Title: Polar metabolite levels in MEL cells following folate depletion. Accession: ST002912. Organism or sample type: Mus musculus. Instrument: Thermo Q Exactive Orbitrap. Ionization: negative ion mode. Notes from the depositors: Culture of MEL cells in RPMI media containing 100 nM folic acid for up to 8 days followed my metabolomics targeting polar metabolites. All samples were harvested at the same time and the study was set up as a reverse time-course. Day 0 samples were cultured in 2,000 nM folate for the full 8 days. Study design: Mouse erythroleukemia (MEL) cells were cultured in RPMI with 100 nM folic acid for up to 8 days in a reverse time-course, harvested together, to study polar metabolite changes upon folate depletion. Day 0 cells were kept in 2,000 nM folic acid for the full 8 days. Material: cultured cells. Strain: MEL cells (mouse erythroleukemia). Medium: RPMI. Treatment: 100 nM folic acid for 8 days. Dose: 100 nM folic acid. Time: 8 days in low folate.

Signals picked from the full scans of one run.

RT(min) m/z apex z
3.50 281.177 2.6e4 -
3.50 276.019 2.4e4 -
3.53 96.978 4.5e5 -
3.53 145.051 1.7e5 -
3.53 183.067 6.8e4 -
3.53 267.091 4.1e4 -
3.53 133.042 3.8e4 -
3.53 887.570 3.1e4 -
3.53 434.198 3.0e4 -
3.53 127.004 2.7e4 -
3.53 263.166 2.4e4 -
3.55 85.030 4.4e5 -
3.55 106.041 3.0e5 -
3.55 132.057 2.8e5 -
3.55 163.063 2.2e5 -
3.55 148.052 1.4e5 -
3.55 204.914 9.5e4 -
3.55 175.063 8.3e4 -
3.55 133.052 7.9e4 -
3.55 138.056 7.9e4 -
3.55 122.036 7.8e4 -
3.55 130.041 5.9e4 -
3.55 186.079 5.8e4 -
3.55 132.868 4.6e4 -
3.55 184.062 4.4e4 -
3.55 208.066 3.5e4 -
3.55 94.956 3.2e4 -
3.55 141.067 3.0e4 -
3.55 252.074 2.9e4 -
3.55 832.577 2.8e4 -
3.55 111.045 2.7e4 -
3.55 220.179 2.4e4 -
3.58 98.025 3.0e5 -
3.58 132.930 1.0e5 -
3.58 117.929 8.2e4 -
3.58 200.174 3.2e4 -
3.58 235.135 3.1e4 -
3.58 204.034 3.0e4 -
3.58 231.136 2.8e4 -
3.58 752.558 2.6e4 -
3.60 392.121 1.1e5 -
3.60 220.029 7.2e4 -
3.60 281.090 6.2e4 -
3.60 381.375 4.8e4 -
3.60 212.021 3.3e4 -
3.60 289.043 3.0e4 -
3.60 553.260 3.0e4 -
3.60 87.020 2.9e4 -
3.60 134.865 2.5e4 -
3.60 203.020 2.4e4 -
3.62 290.064 4.7e5 1
3.62 263.045 2.9e5 1
3.62 255.089 2.8e5 1
3.62 249.050 1.6e5 -
3.62 213.012 1.1e5 2
3.62 370.870 9.2e4 -
3.62 94.978 8.5e4 -
3.62 125.900 5.1e4 -
3.62 277.120 3.3e4 -
3.62 139.976 2.7e4 -
3.62 310.177 2.6e4 -
3.62 482.758 2.5e4 -
3.62 244.048 2.3e4 -
3.67 232.925 3.7e5 -
3.67 137.036 2.6e5 -
3.67 310.903 1.3e5 -
3.67 136.052 7.5e4 -
3.67 169.018 7.4e4 -
3.67 311.051 6.8e4 -
3.67 174.955 5.8e4 -
3.67 233.925 5.6e4 -
3.67 268.047 4.8e4 -
3.67 111.057 4.6e4 -
3.67 275.168 3.2e4 -
3.67 244.906 3.1e4 -
3.67 126.020 2.8e4 -
3.67 166.015 2.6e4 -
3.67 112.017 2.5e4 -
3.70 159.067 1.4e5 -
3.70 150.056 1.4e5 -
3.70 144.067 6.0e4 -
3.70 190.049 3.2e4 -
3.70 216.595 2.7e4 -
3.70 345.048 2.5e4 -
3.70 181.088 2.4e4 -
3.70 285.271 2.4e4 -
3.72 204.089 2.9e4 -
3.72 82.030 2.3e4 -
3.75 127.040 4.1e4 -
3.75 303.201 3.8e4 -
3.75 128.045 2.6e4 -
3.75 353.344 2.4e4 -
3.77 191.083 1.9e5 -
3.77 177.023 1.3e5 -
3.77 122.025 6.2e4 -
3.77 206.950 3.5e4 -
3.79 166.052 1.5e5 -
3.79 289.094 3.4e4 -
3.79 160.026 2.4e4 -
3.82 133.992 1.8e5 -
3.82 239.079 6.6e4 -
3.82 125.900 4.2e4 -
3.82 127.898 2.8e4 -
3.82 342.168 2.7e4 -
3.84 188.940 1.6e5 -
3.84 154.948 1.3e5 -
3.84 95.011 3.8e4 -
3.87 162.078 8.7e4 -
3.87 129.025 3.8e4 -
3.87 154.960 2.8e4 -
3.89 297.918 3.1e4 -
3.89 212.166 2.9e4 -
3.89 673.487 2.7e4 -
3.89 111.938 2.4e4 -
3.92 129.024 5.0e4 -
3.92 762.516 3.0e4 -
3.92 235.135 2.7e4 -
3.92 139.052 2.3e4 -
3.94 192.034 8.4e4 -
3.94 321.212 5.3e4 -
3.94 767.545 2.8e4 -
3.97 185.010 1.4e5 -
3.97 192.104 3.8e4 -
3.97 91.030 3.1e4 -
3.97 235.954 2.8e4 -
3.99 258.922 1.3e5 -
3.99 272.884 5.2e4 -
3.99 165.093 3.6e4 -
3.99 259.921 3.0e4 -
3.99 336.870 2.7e4 -
3.99 220.047 2.6e4 -
3.99 870.594 2.5e4 -
3.99 199.955 2.4e4 -
4.01 227.166 3.1e4 -
4.01 162.024 2.9e4 -
4.01 323.151 2.7e4 -
4.01 360.890 2.6e4 -
4.04 272.126 5.1e4 -
4.06 204.067 1.1e5 -
4.06 81.046 3.5e4 -
4.06 118.958 3.4e4 -
4.09 115.040 3.2e5 -
4.09 103.999 2.9e5 -
4.09 320.897 6.9e4 -
4.09 125.901 6.2e4 -
4.09 280.904 4.2e4 -
4.09 239.093 3.0e4 -
4.11 232.925 2.8e5 -
4.11 245.031 1.2e5 -
4.11 310.903 9.0e4 -
4.11 462.193 7.1e4 -
4.11 134.974 5.2e4 -
4.11 292.892 3.9e4 -
4.11 341.197 3.3e4 -
4.11 170.102 2.6e4 -
4.11 126.020 2.5e4 -
4.11 174.017 2.4e4 -
4.14 132.057 1.5e5 -
4.14 220.937 8.3e4 -
4.14 212.003 4.9e4 -
4.14 179.036 4.6e4 -
4.14 257.925 4.0e4 -
4.14 201.114 3.8e4 -
4.14 122.034 3.4e4 -
4.14 261.150 3.3e4 -
4.14 212.021 3.2e4 -
4.14 832.613 2.7e4 -
4.14 263.166 2.7e4 -
4.14 115.052 2.6e4 -
4.14 299.914 2.5e4 -
4.14 198.151 2.4e4 -
4.16 249.064 6.0e4 -
4.16 154.051 3.1e4 -
4.16 177.093 2.8e4 -
4.16 136.992 2.6e4 -
4.19 276.932 6.0e4 -
4.19 125.900 5.3e4 -
4.19 297.172 2.5e4 -
4.19 238.010 2.4e4 -
4.21 201.089 2.2e5 -
4.21 103.040 7.8e4 -
4.21 256.095 3.7e4 -
4.21 112.988 3.3e4 -
4.21 180.016 2.9e4 -
4.21 219.940 2.6e4 -
4.23 217.120 5.4e4 -
4.23 124.041 4.9e4 -
4.23 126.056 3.8e4 -
4.23 162.961 3.6e4 -
4.23 141.007 3.1e4 -
4.23 140.072 3.0e4 -
4.23 237.150 2.9e4 -
4.26 198.955 1.7e5 -
4.26 298.915 1.1e5 -
4.26 219.015 9.4e4 -
4.26 150.043 6.1e4 -
4.26 262.130 3.9e4 -
4.26 82.030 2.7e4 -
4.26 275.169 2.6e4 -
4.26 198.078 2.5e4 -
